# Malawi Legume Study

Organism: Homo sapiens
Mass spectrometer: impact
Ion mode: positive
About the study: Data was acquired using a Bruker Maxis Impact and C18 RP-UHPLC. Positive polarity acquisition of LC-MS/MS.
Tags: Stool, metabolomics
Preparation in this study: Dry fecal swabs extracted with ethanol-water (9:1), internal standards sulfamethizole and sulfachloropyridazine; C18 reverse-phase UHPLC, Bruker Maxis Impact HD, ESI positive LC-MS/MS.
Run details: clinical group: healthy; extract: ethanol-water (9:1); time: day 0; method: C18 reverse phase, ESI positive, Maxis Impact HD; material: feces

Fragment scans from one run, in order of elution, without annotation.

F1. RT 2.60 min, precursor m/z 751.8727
138.0561 (100), 168.0686 (52), 186.0757 (18), 199.1069 (35), 204.0877 (43), 216.0973 (27), 312.1911 (15), 366.1390 (55), 367.1396 (21), 481.2572 (17), 487.8012 (11), 488.1254 (13), 507.8480 (11), 528.1755 (13), 545.2802 (27), 546.3069 (21), 587.8175 (11), 751.8741 (13)

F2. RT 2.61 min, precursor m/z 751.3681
126.0542 (12), 138.0546 (44), 144.0673 (5), 168.0683 (25), 181.0970 (10), 186.0759 (19), 199.1094 (5), 204.0853 (60), 294.1813 (6), 312.1848 (6), 366.1400 (100), 367.1433 (23), 368.1381 (5), 545.2936 (15), 546.2895 (8), 589.3164 (9), 589.8191 (7), 670.3362 (9)

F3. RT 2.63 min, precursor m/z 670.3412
126.0549 (32), 138.0547 (40), 144.0641 (14), 168.0653 (19), 186.0758 (36), 199.1059 (10), 204.0872 (100), 205.0884 (20), 206.0911 (9), 297.0281 (7), 312.1944 (11), 457.5381 (8), 528.2543 (13), 545.2953 (33), 558.8345 (8), 587.5915 (7), 621.6959 (7), 622.0280 (16)

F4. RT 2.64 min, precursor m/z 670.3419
126.0535 (18), 138.0549 (9), 144.0692 (5), 168.0685 (6), 186.0746 (19), 187.0761 (5), 199.1094 (11), 204.0865 (100), 205.0852 (4), 346.0327 (4), 366.1466 (5), 426.2308 (3), 545.2969 (12), 546.3022 (5), 621.9637 (4), 622.0320 (5), 623.0398 (4), 652.4018 (3)

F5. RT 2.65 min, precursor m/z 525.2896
126.0915 (9), 185.0607 (15), 186.0898 (10), 263.0466 (12), 312.0548 (11), 313.1968 (16), 327.9030 (10), 375.0587 (9), 428.0883 (9), 439.5282 (9), 450.4998 (9), 465.1966 (13), 473.4929 (10), 482.1916 (10), 491.1240 (11), 499.2211 (10), 502.9929 (16), 525.2933 (100)

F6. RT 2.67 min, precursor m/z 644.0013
91.0513 (3), 226.1170 (3), 330.1215 (3), 348.0486 (4), 416.9553 (4), 433.0255 (3), 461.9961 (3), 481.1905 (5), 482.5613 (3), 505.4168 (3), 527.0359 (3), 544.2040 (3), 571.1728 (4), 586.4275 (3), 603.0187 (4), 622.0302 (3), 641.0128 (12), 644.0107 (100)

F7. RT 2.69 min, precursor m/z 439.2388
119.0475 (9), 128.0892 (9), 140.0709 (10), 147.0436 (66), 148.0449 (11), 177.0517 (9), 179.0182 (9), 204.1015 (43), 205.1021 (17), 221.1268 (19), 275.1727 (20), 285.0337 (11), 287.1522 (10), 292.2030 (100), 293.2020 (10), 381.2470 (11), 422.1512 (9), 439.2419 (45)

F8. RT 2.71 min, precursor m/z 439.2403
119.0508 (13), 146.1641 (13), 147.0439 (89), 155.1164 (15), 204.1018 (67), 205.1110 (8), 239.1492 (8), 256.0570 (10), 275.1731 (11), 276.1813 (13), 292.2018 (100), 293.2050 (28), 303.7386 (8), 309.1348 (10), 323.0960 (9), 420.2389 (11), 422.1512 (20), 437.2242 (9)

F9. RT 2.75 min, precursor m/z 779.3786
126.0511 (10), 127.0444 (10), 138.0549 (67), 144.0673 (20), 168.0658 (44), 181.0958 (12), 186.0750 (28), 204.0864 (62), 216.0997 (14), 217.0797 (13), 255.2028 (13), 283.2005 (15), 366.1390 (100), 367.1430 (10), 545.2949 (43), 546.2825 (12), 617.3195 (13), 644.0094 (16)

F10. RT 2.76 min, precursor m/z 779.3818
126.0580 (9), 138.0555 (47), 139.0602 (7), 142.1247 (7), 168.0626 (38), 169.0717 (7), 181.1000 (8), 186.0763 (18), 199.1104 (10), 204.0894 (24), 206.0833 (8), 366.1375 (100), 367.1394 (19), 368.1663 (8), 545.2918 (14), 546.2928 (9), 617.8177 (8), 779.3857 (7)

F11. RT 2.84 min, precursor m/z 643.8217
126.0510 (41), 204.0880 (100), 233.1540 (24), 263.0739 (32), 331.1948 (26), 351.1249 (24), 398.1170 (24), 435.0397 (28), 485.5048 (26), 556.3749 (25), 567.8381 (31), 571.2008 (32), 594.4073 (30), 597.0234 (25), 622.0432 (38), 641.0146 (51), 641.2643 (28), 641.8126 (27)

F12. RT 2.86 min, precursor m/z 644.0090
114.0580 (7), 234.0179 (6), 247.9400 (7), 275.1095 (8), 330.1992 (9), 331.0282 (7), 354.8199 (8), 410.0856 (7), 425.9811 (7), 480.4539 (9), 481.7838 (7), 505.1111 (9), 535.3069 (8), 556.1398 (7), 559.0533 (8), 625.3029 (7), 640.9990 (14), 644.0126 (100)

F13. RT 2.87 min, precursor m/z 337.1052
81.0671 (3), 109.1054 (3), 120.0797 (5), 136.9947 (3), 139.0577 (3), 176.1081 (18), 177.0365 (3), 195.1119 (3), 217.1228 (3), 223.1092 (6), 227.1786 (2), 231.9052 (3), 233.1659 (5), 247.0896 (4), 248.9156 (3), 260.1057 (3), 335.1977 (3), 337.1052 (100)

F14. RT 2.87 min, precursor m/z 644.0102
142.1265 (7), 149.0573 (7), 199.1806 (6), 249.0452 (6), 274.0773 (8), 287.9886 (6), 339.2159 (8), 346.1692 (7), 376.0987 (6), 389.0602 (8), 413.0406 (7), 530.5062 (9), 562.0406 (7), 602.0481 (7), 610.9489 (10), 641.0049 (22), 641.7042 (8), 644.0118 (100)

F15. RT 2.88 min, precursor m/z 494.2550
119.0534 (22), 128.1073 (44), 129.1393 (23), 147.0447 (100), 177.0521 (43), 197.8161 (25), 203.1164 (32), 204.1023 (36), 241.0890 (24), 255.1145 (21), 275.1737 (80), 284.0976 (20), 322.2128 (26), 348.2291 (74), 409.9521 (21), 421.2129 (38), 470.9835 (20), 478.1314 (25)

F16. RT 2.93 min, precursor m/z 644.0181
147.0796 (9), 184.0630 (9), 209.9903 (10), 234.1299 (9), 270.9435 (12), 290.9148 (9), 298.9952 (10), 319.9873 (9), 488.0570 (9), 500.7740 (10), 502.9372 (9), 535.1434 (8), 595.0478 (9), 627.3573 (9), 629.3915 (10), 634.5947 (8), 641.0184 (11), 644.0120 (100)

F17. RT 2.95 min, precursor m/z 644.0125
116.0704 (8), 189.0419 (7), 213.9883 (10), 254.9290 (7), 255.9238 (10), 259.1519 (7), 262.0990 (7), 395.0534 (13), 446.6585 (7), 446.8246 (8), 537.4796 (11), 555.2213 (10), 575.9928 (7), 582.0231 (10), 618.9946 (8), 641.0172 (9), 642.3356 (10), 644.0109 (100)

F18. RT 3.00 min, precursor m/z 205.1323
113.9629 (4), 142.0654 (7), 148.0831 (6), 149.0127 (5), 178.1276 (28), 179.0803 (7), 181.0103 (6), 184.0784 (8), 186.0753 (4), 188.0726 (4), 195.9877 (5), 196.1291 (9), 197.1311 (6), 205.1314 (100)

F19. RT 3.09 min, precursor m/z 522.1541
101.0615 (8), 145.0290 (30), 146.0330 (14), 150.0620 (7), 177.0556 (100), 177.1924 (6), 178.0587 (29), 255.1117 (10), 345.0691 (6), 345.1006 (8), 348.1334 (9), 372.1532 (6), 403.4488 (7), 415.1240 (7), 441.1908 (10), 466.2538 (7), 473.9906 (8), 522.1539 (11)

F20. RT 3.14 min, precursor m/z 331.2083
133.0218 (7), 140.0687 (9), 149.0577 (13), 149.1347 (5), 163.1912 (6), 168.0720 (5), 177.0010 (5), 185.0336 (6), 212.1042 (7), 220.0974 (5), 230.9222 (5), 232.9244 (6), 241.8620 (7), 266.9953 (6), 267.9720 (9), 300.8396 (6), 329.1898 (22), 331.2115 (100)

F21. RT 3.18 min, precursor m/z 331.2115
84.0808 (5), 149.0611 (18), 167.1023 (4), 178.0700 (4), 194.9877 (6), 207.0172 (5), 235.1435 (4), 254.0363 (5), 257.0373 (4), 257.9583 (5), 263.0396 (4), 266.9039 (7), 269.0757 (4), 275.1514 (6), 292.0434 (4), 327.9834 (5), 329.1961 (14), 331.2078 (100)

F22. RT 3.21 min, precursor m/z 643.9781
141.1098 (73), 159.0837 (73), 232.1287 (70), 298.2306 (90), 326.9129 (78), 342.9536 (73), 439.2557 (78), 440.8000 (75), 451.3843 (70), 457.2425 (78), 460.0061 (100), 489.2951 (100), 509.1545 (80), 520.7847 (90), 545.8329 (92), 555.1529 (92), 558.5215 (78), 602.0309 (73)

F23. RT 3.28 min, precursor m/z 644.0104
204.1097 (10), 299.0644 (7), 305.0905 (7), 311.6962 (12), 335.0523 (10), 369.9875 (8), 397.9151 (8), 423.0032 (7), 478.8589 (8), 487.9313 (7), 493.7905 (8), 570.2250 (8), 574.8559 (7), 583.5122 (8), 627.6309 (9), 641.0214 (12), 642.2770 (9), 644.0084 (100)

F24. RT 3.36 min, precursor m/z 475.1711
139.9947 (9), 171.1064 (8), 173.1291 (7), 185.0957 (8), 209.9952 (7), 211.1236 (9), 234.0685 (8), 239.1207 (8), 241.1508 (8), 246.1052 (8), 257.1296 (14), 271.1471 (9), 299.1385 (100), 300.1519 (10), 319.0871 (8), 431.1775 (8), 463.1154 (9), 475.1722 (37)

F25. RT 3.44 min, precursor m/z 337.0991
124.0705 (15), 165.0644 (18), 193.0205 (21), 202.0483 (20), 205.0730 (14), 208.0966 (18), 232.9194 (15), 233.1745 (17), 234.9885 (21), 263.1313 (16), 267.0316 (27), 268.8686 (23), 288.9294 (24), 297.0875 (23), 317.0834 (21), 328.0912 (16), 331.2166 (100)

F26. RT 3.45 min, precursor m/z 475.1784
89.0572 (7), 121.1056 (7), 130.0657 (7), 150.0190 (7), 197.0847 (9), 202.0782 (8), 252.1116 (8), 263.1161 (7), 299.0931 (12), 299.1349 (100), 300.1501 (30), 312.8681 (8), 332.0359 (7), 347.2323 (8), 379.4681 (7), 390.1221 (7), 419.4309 (9), 472.5216 (8)

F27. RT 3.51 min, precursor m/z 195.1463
85.9482 (22), 115.9578 (19), 125.9614 (16), 126.0223 (16), 134.0621 (16), 135.0135 (21), 135.0443 (100), 136.0498 (17), 136.9320 (25), 142.9775 (16), 148.0734 (18), 150.0557 (16), 152.9729 (17), 162.0328 (26), 171.0693 (26), 173.0667 (19), 176.0721 (17), 179.9905 (22)

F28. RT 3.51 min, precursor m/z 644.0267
130.1033 (65), 136.9374 (79), 214.0667 (60), 214.1148 (81), 249.0777 (72), 273.1139 (91), 309.8531 (74), 474.2172 (72), 488.8579 (72), 523.1571 (100), 560.5320 (63), 566.6978 (60), 572.6631 (77), 577.2907 (63), 584.1526 (70), 639.7128 (100), 640.2753 (93), 641.0112 (63)

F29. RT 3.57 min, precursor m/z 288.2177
85.0284 (73), 110.0692 (35), 132.1011 (37), 144.1011 (35), 150.1251 (37), 155.0141 (40), 156.0414 (38), 160.1255 (52), 178.9912 (43), 215.0193 (41), 241.1363 (100), 244.1280 (38), 263.0623 (43), 264.0218 (41), 267.0629 (37), 275.1105 (44), 279.0424 (51), 286.1968 (37)

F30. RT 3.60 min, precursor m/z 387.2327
101.0607 (17), 126.0561 (18), 158.9324 (21), 169.0739 (14), 177.0120 (18), 185.1321 (17), 223.9157 (31), 239.0620 (19), 246.7202 (20), 287.1131 (24), 311.1236 (20), 315.1729 (14), 355.0396 (18), 362.0393 (22), 362.7827 (17), 371.2602 (29), 385.2911 (16), 387.2359 (100)

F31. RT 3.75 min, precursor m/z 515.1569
126.0215 (23), 161.1332 (10), 209.1299 (13), 213.2116 (12), 227.1384 (11), 291.9664 (8), 299.1365 (28), 309.2660 (9), 337.2518 (36), 396.7443 (10), 433.0220 (9), 462.2672 (100), 463.2710 (21), 480.2702 (24), 487.2251 (14), 496.2775 (10), 498.2909 (12), 499.2776 (11)

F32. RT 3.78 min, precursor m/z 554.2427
177.0531 (10), 180.0514 (11), 197.1204 (10), 202.1278 (9), 211.1474 (8), 228.1802 (11), 290.1555 (10), 339.1130 (9), 348.1205 (10), 356.3856 (9), 400.8957 (12), 453.1623 (11), 500.2077 (10), 518.2285 (11), 532.1641 (10), 536.2306 (33), 538.2782 (10), 554.2455 (100)

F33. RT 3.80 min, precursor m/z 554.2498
177.0573 (9), 180.0957 (10), 354.1643 (8), 358.1571 (10), 370.3391 (9), 374.1902 (10), 390.1556 (9), 428.3670 (10), 475.1519 (9), 488.0070 (9), 500.2136 (14), 518.2228 (21), 519.2235 (15), 520.2251 (10), 526.7327 (10), 536.2303 (22), 538.2310 (9), 554.2444 (100)

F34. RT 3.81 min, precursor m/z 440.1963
116.9953 (8), 117.0347 (9), 145.0299 (20), 149.0603 (12), 177.0303 (8), 177.0549 (100), 178.0275 (9), 178.0571 (11), 181.0962 (8), 265.0452 (8), 323.0871 (13), 342.1343 (8), 361.1930 (10), 372.0127 (9), 386.7681 (10), 401.3213 (11), 404.9567 (11), 429.9822 (8)

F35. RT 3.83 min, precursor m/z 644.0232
123.1546 (77), 214.0443 (82), 236.1388 (74), 322.1078 (87), 339.9452 (92), 419.1419 (79), 461.0080 (72), 466.9666 (95), 479.1087 (72), 486.1474 (85), 492.3561 (82), 505.0986 (95), 530.5980 (85), 554.1638 (82), 582.2339 (100), 595.9994 (82), 621.0978 (82), 622.0229 (90)

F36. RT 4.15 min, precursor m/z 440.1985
120.0767 (6), 131.1259 (6), 145.0278 (47), 149.0605 (10), 177.0552 (100), 193.0361 (7), 252.1846 (7), 255.0368 (13), 275.1359 (7), 294.0746 (8), 308.0701 (27), 308.1031 (10), 351.0863 (10), 368.1022 (6), 382.1258 (6), 399.0868 (6), 411.4962 (8), 422.1596 (19)

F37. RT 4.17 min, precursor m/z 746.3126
238.1109 (8), 240.1287 (7), 269.1290 (10), 297.1245 (42), 299.1358 (16), 368.8989 (6), 465.2422 (7), 567.2519 (6), 574.7525 (6), 583.2545 (100), 584.2588 (29), 585.2715 (23), 622.0407 (12), 663.5192 (7), 683.4362 (7), 727.3013 (7), 742.4943 (7), 746.3062 (23)

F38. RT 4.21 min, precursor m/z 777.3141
153.9368 (8), 183.1173 (9), 240.1245 (11), 243.1224 (9), 271.1461 (12), 283.1111 (11), 296.2298 (8), 299.1393 (100), 300.1172 (9), 300.1452 (25), 303.1307 (17), 327.0982 (8), 422.1407 (9), 475.1706 (10), 476.1740 (11), 632.2021 (9), 760.3081 (11), 773.5746 (8)

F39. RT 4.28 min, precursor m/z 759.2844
253.1335 (6), 280.1111 (6), 297.1223 (17), 298.1302 (10), 299.1407 (10), 339.1310 (12), 473.1625 (7), 474.1588 (8), 475.1600 (11), 496.7820 (6), 524.2036 (7), 583.1438 (6), 583.2557 (42), 584.2614 (11), 696.5972 (9), 741.2800 (7), 742.2811 (6), 759.2929 (100)

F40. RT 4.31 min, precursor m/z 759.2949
297.1265 (36), 299.1410 (8), 309.1880 (8), 323.1578 (7), 350.0978 (7), 423.1959 (9), 473.1489 (7), 523.8890 (7), 582.9452 (7), 583.2529 (59), 584.2221 (10), 584.2608 (26), 585.2631 (13), 622.2180 (7), 741.2882 (12), 749.7980 (7), 757.2663 (9), 759.2869 (100)

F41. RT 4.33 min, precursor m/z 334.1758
85.0356 (46), 116.9855 (43), 149.0586 (100), 157.0756 (61), 215.0227 (46), 219.1384 (86), 227.1800 (50), 228.1484 (98), 237.1524 (50), 238.1290 (48), 255.1586 (71), 258.1635 (62), 269.1847 (43), 276.1041 (45), 313.6887 (48), 320.0240 (57), 325.1513 (54), 332.2309 (57)

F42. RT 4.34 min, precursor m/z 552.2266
89.0600 (8), 136.9189 (12), 251.0952 (11), 337.2509 (9), 395.2266 (23), 405.9761 (8), 413.2374 (36), 414.2339 (14), 431.2503 (39), 438.3086 (11), 493.1888 (23), 511.1984 (18), 512.2104 (14), 513.2115 (15), 529.2138 (100), 530.2175 (27), 531.2188 (10), 547.2460 (8)

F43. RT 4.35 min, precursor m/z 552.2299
124.0639 (5), 124.0803 (5), 172.9449 (7), 181.9512 (5), 235.8017 (5), 237.0862 (6), 303.1334 (6), 395.2280 (23), 397.2571 (8), 413.2395 (41), 414.2459 (12), 431.2425 (20), 432.2502 (17), 493.1956 (19), 511.2076 (24), 529.2187 (100), 530.2219 (17), 531.2098 (14)

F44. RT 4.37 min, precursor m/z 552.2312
161.1327 (9), 201.1638 (8), 349.0605 (5), 395.2235 (25), 396.2356 (6), 413.2365 (42), 414.2445 (12), 415.2481 (7), 431.2462 (22), 432.2501 (8), 493.1977 (20), 494.1877 (5), 511.2065 (27), 512.2033 (10), 529.2134 (100), 530.2219 (22), 531.2090 (6), 552.2325 (6)

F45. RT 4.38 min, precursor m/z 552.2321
395.2286 (20), 396.2288 (7), 411.2323 (6), 413.2362 (43), 413.2762 (8), 414.2402 (21), 431.2493 (23), 432.2482 (10), 433.2642 (6), 449.2633 (10), 493.1913 (23), 494.2025 (7), 511.2026 (53), 512.2067 (13), 529.2151 (100), 530.2183 (35), 531.2064 (9), 552.2300 (6)

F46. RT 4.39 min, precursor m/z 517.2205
137.0404 (10), 142.9386 (100), 158.0091 (6), 159.1707 (7), 160.9529 (12), 169.0801 (7), 201.0427 (7), 212.0086 (10), 212.1096 (8), 216.1067 (12), 358.8912 (8), 361.9550 (8), 413.2530 (9), 448.0043 (6), 489.1623 (7), 493.2120 (9), 514.2640 (10), 517.2201 (32)

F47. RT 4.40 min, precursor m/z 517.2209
87.0225 (9), 102.0603 (10), 142.9392 (100), 144.9348 (22), 160.9542 (13), 162.9171 (11), 252.9629 (10), 281.2266 (16), 301.8366 (9), 343.0607 (10), 357.2727 (13), 412.0111 (9), 427.1551 (10), 427.7354 (11), 469.9937 (10), 478.2186 (9), 515.2421 (9), 517.2203 (79)

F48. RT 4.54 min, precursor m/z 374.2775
119.0855 (3), 145.1011 (5), 159.1174 (5), 171.1162 (3), 185.1325 (3), 199.1485 (6), 213.1645 (5), 227.1797 (4), 239.1798 (10), 245.1525 (8), 254.2039 (6), 273.1852 (4), 319.2427 (3), 337.2526 (6), 355.2638 (100), 356.2669 (31), 357.2684 (3), 374.2774 (11)

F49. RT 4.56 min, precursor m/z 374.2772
145.1015 (5), 147.1159 (3), 159.1177 (4), 161.1325 (3), 185.1333 (4), 199.1474 (4), 213.1643 (7), 227.1799 (5), 239.1796 (9), 241.1949 (3), 245.1533 (7), 254.2037 (7), 273.1848 (4), 337.2532 (6), 355.2635 (100), 356.2666 (29), 357.2711 (4), 374.2766 (11)

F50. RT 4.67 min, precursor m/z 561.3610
91.0231 (10), 107.0069 (9), 142.0227 (9), 145.0782 (10), 182.0851 (9), 193.0723 (11), 215.1778 (24), 229.1847 (9), 272.0201 (10), 367.3387 (24), 385.3542 (21), 475.1860 (9), 475.4891 (11), 480.4958 (10), 537.2791 (13), 553.2192 (9), 559.1870 (10), 561.3595 (100)

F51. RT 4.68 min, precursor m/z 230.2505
95.0893 (16), 116.0044 (6), 151.1449 (5), 162.1080 (7), 187.0208 (5), 188.0285 (5), 204.1295 (8), 225.0272 (6), 230.2473 (100)

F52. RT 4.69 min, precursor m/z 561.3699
125.0947 (8), 135.0695 (9), 143.1162 (13), 158.9989 (14), 162.1156 (11), 208.2136 (14), 218.1021 (11), 240.9953 (12), 258.2171 (9), 367.3355 (39), 368.3347 (19), 385.3492 (21), 463.6748 (12), 490.7904 (9), 493.9622 (12), 510.1093 (14), 518.0087 (10), 561.3642 (100)

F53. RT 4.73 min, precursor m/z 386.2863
85.0290 (15), 109.0988 (11), 135.1183 (7), 156.9211 (7), 165.1598 (7), 166.1584 (4), 183.1726 (8), 219.0589 (4), 230.1404 (5), 314.1319 (4), 325.0376 (5), 336.9211 (5), 341.3827 (4), 350.3154 (5), 367.1531 (5), 367.3361 (7), 384.2618 (5), 386.2905 (100)

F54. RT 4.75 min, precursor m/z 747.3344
144.9481 (7), 184.0720 (7), 217.1578 (10), 245.0845 (8), 297.1292 (10), 299.1395 (100), 300.1453 (16), 366.2860 (10), 430.3920 (9), 457.4490 (10), 461.1949 (85), 462.1994 (24), 463.1397 (10), 584.1612 (8), 585.2769 (18), 586.2702 (9), 622.0171 (8), 681.2895 (10)

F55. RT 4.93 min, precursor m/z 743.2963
129.0603 (6), 149.0489 (6), 210.0926 (7), 211.1240 (14), 227.1213 (9), 239.1224 (6), 241.1304 (23), 271.1449 (6), 298.1650 (6), 299.1404 (100), 300.1428 (31), 457.1654 (22), 458.1646 (9), 461.1375 (8), 461.1937 (44), 585.2667 (6), 671.0291 (7), 743.2952 (16)

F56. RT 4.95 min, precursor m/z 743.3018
97.8574 (6), 212.0946 (6), 222.0888 (7), 239.1130 (10), 265.9709 (7), 299.1399 (100), 300.1450 (22), 343.1682 (7), 369.1429 (7), 457.1652 (20), 460.3984 (6), 461.1905 (33), 580.2119 (6), 585.2700 (18), 595.4357 (8), 680.0262 (7), 739.4895 (8), 741.2743 (10)

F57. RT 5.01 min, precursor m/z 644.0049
137.0987 (8), 145.9378 (10), 204.1139 (7), 285.9998 (10), 318.0695 (10), 340.0983 (9), 418.4546 (9), 444.5243 (9), 468.8282 (12), 474.9912 (10), 522.7184 (9), 529.1649 (10), 544.6033 (8), 590.3763 (10), 603.0719 (8), 624.0230 (9), 641.9976 (9), 644.0085 (100)

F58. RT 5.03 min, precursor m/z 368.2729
83.0842 (52), 85.0331 (80), 117.0933 (54), 125.0744 (50), 133.1008 (76), 134.1051 (54), 142.0722 (50), 149.1284 (57), 172.1254 (52), 188.9164 (59), 189.1644 (98), 195.0320 (50), 207.1654 (61), 221.0568 (70), 229.9275 (63), 247.9342 (100), 250.0772 (50), 357.1017 (63)

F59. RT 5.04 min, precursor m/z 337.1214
130.0773 (65), 169.0692 (52), 225.9914 (42), 237.0276 (52), 249.0846 (52), 258.8755 (52), 283.9828 (58), 297.0273 (42), 299.2725 (62), 303.0480 (60), 305.0938 (52), 306.0757 (60), 309.0822 (60), 317.9204 (100), 335.1800 (58)

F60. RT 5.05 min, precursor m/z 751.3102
147.1167 (10), 169.1000 (9), 241.1286 (8), 259.0787 (8), 299.1371 (15), 339.2113 (8), 404.9269 (8), 437.1935 (100), 438.1968 (19), 486.3332 (8), 490.9129 (10), 505.1009 (8), 507.8765 (7), 537.2026 (8), 613.9040 (8), 684.0179 (8), 700.7081 (9), 711.0528 (8)

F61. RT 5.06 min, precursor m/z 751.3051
191.0264 (12), 212.1343 (8), 241.1311 (7), 285.1342 (7), 315.0122 (8), 322.0790 (9), 335.2049 (7), 337.0849 (8), 356.9920 (7), 428.9798 (10), 437.1936 (100), 438.2000 (29), 479.1789 (10), 494.2421 (7), 551.2090 (8), 640.1909 (7), 730.9028 (9), 749.6223 (9)

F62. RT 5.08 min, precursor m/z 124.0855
84.9590 (8), 124.0877 (100)

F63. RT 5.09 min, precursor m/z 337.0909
114.9560 (61), 125.0627 (100), 125.0914 (55), 154.8842 (50), 156.8908 (68), 163.9697 (58), 191.1679 (66), 194.1307 (45), 213.0071 (66), 223.0672 (53), 241.9893 (63), 255.9278 (47), 272.6954 (95), 274.9254 (74), 334.8261 (45), 335.2136 (63), 335.2956 (47)

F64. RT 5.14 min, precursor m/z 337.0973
83.0103 (56), 105.0353 (50), 124.9951 (61), 134.0101 (64), 146.0294 (61), 163.0665 (92), 183.1105 (81), 231.0096 (69), 237.2791 (100), 245.0657 (58), 265.1431 (72), 276.8944 (100), 282.1565 (72), 304.7568 (92), 311.0149 (94), 316.1308 (75), 332.2156 (58), 335.2111 (100)

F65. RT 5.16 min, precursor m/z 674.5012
77.0642 (44), 117.0943 (100), 175.1352 (56), 178.8939 (47), 184.0724 (46), 193.9834 (60), 244.1086 (57), 264.0252 (37), 299.1464 (53), 325.0195 (37), 361.2255 (37), 376.0203 (37), 403.8328 (50), 406.2105 (41), 503.5685 (38), 604.9977 (43), 642.0131 (38), 671.1678 (38)

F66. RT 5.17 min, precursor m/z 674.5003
159.1426 (57), 171.1180 (49), 175.9368 (67), 291.1990 (54), 299.1422 (44), 338.2108 (46), 349.2771 (54), 385.1326 (79), 473.2509 (57), 477.7203 (44), 487.0048 (49), 499.3311 (100), 507.4740 (49), 523.3519 (46), 533.2957 (44), 559.0381 (54), 638.2188 (46), 671.4493 (49)

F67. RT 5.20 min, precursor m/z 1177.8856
175.1485 (3), 195.1380 (3), 201.1634 (2), 215.1853 (3), 235.1677 (2), 309.1213 (3), 357.2789 (100), 358.2869 (26), 359.2890 (4), 375.2891 (7), 376.2912 (5), 485.1520 (3), 767.5840 (3), 783.2843 (4), 785.2855 (4), 785.5939 (28), 786.5975 (17), 787.6245 (3)

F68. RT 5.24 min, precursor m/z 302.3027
85.0294 (9), 86.9960 (10), 90.0580 (6), 106.0855 (8), 109.0362 (6), 154.9371 (12), 163.0093 (7), 187.0089 (5), 201.0477 (7), 217.1206 (6), 224.0239 (9), 233.9609 (8), 242.8752 (9), 245.1103 (10), 257.0085 (9), 284.3029 (9), 300.2459 (7), 302.3070 (100)

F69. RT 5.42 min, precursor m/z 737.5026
117.0965 (2), 169.0482 (2), 184.0704 (3), 243.2201 (2), 317.0546 (2), 345.7247 (2), 407.0686 (2), 613.8530 (2), 624.9510 (2), 631.9222 (2), 639.0851 (2), 656.7256 (3), 685.9280 (2), 697.0518 (2), 710.0427 (2), 729.4662 (2), 735.4630 (2), 737.5038 (100)

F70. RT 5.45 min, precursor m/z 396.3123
85.0275 (40), 91.9826 (11), 127.0779 (10), 136.1202 (10), 151.1208 (10), 172.0436 (8), 231.1850 (10), 271.9466 (8), 275.1123 (9), 285.1808 (11), 335.9985 (9), 337.0986 (9), 337.2549 (11), 346.1440 (9), 362.1936 (9), 372.1053 (10), 394.2986 (44), 396.3160 (100)

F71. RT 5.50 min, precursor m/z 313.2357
105.0317 (7), 114.9503 (7), 121.1048 (7), 129.0558 (8), 139.1089 (7), 147.1145 (6), 149.0605 (46), 149.1098 (7), 150.0690 (8), 153.0386 (7), 174.9020 (6), 204.0170 (10), 211.0636 (6), 225.2615 (6), 254.8912 (9), 267.1173 (7), 301.1314 (7), 313.2338 (100)

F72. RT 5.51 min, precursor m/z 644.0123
86.0948 (9), 99.0706 (11), 163.1481 (8), 197.0397 (9), 214.8795 (10), 235.2081 (16), 251.0098 (10), 266.1397 (9), 346.8589 (8), 349.2277 (10), 498.1042 (8), 503.1986 (9), 516.0231 (9), 516.9525 (10), 536.1709 (8), 589.0857 (9), 641.2771 (11), 644.0092 (100)

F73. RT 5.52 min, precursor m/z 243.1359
143.0033 (6), 145.0671 (3), 161.0795 (3), 197.1909 (5), 207.1051 (4), 212.0803 (4), 216.9682 (3), 243.1391 (100)

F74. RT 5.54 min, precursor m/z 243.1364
101.0432 (6), 127.0138 (5), 135.0613 (5), 152.0750 (8), 157.0860 (4), 162.1157 (11), 175.0401 (7), 177.9830 (8), 195.9794 (5), 197.0451 (8), 216.1235 (5), 221.9714 (6), 240.9694 (7), 243.1345 (100)
